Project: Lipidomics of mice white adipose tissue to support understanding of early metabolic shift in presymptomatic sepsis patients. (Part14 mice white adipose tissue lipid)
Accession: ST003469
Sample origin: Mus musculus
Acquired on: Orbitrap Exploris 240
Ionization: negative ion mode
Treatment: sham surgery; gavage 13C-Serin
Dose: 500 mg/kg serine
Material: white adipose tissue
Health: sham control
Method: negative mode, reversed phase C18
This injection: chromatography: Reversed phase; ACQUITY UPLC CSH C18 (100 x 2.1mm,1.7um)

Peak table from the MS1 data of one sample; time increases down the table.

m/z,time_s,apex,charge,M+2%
1038.077,353,1.3e6,1,-
929.132,353,8.1e5,1,107
1028.049,353,7.9e5,1,105
207.837,353,3.7e5,-,-
810.423,353,2.1e5,-,-
215.868,354,4.7e5,-,-
748.453,354,2.7e5,1,-
734.553,354,2.6e5,1,-
205.840,354,3.6e5,-,-
770.535,354,3.1e5,1,-
788.073,355,1.5e6,1,75
1040.076,355,1.0e6,-,-
798.102,355,1.0e6,1,48
769.148,355,9.3e5,1,45
778.044,355,6.5e5,1,104
249.978,355,5.7e5,-,-
902.113,355,3.9e5,-,-
217.866,355,3.0e5,-,-
1042.074,355,3.0e5,-,-
782.040,355,2.5e5,1,-
892.084,355,2.5e5,-,-
229.920,355,2.4e5,-,-
352.853,355,2.0e5,-,-
733.550,355,6.4e5,-,-
261.892,355,2.6e5,-,-
299.002,356,2.8e5,-,-
620.306,357,5.9e5,1,56
939.161,358,1.6e6,1,78
706.504,358,9.0e5,1,-
895.534,358,4.1e5,1,-
630.336,358,1.9e5,1,37
845.518,359,5.0e5,1,20
859.535,359,4.2e5,1,-
656.283,359,3.4e5,1,107
894.085,359,2.4e5,-,-
836.544,359,1.1e6,1,19
904.113,359,2.8e5,-,-
930.013,359,1.9e5,1,46
815.140,360,6.2e5,1,-
769.502,360,3.2e5,1,-
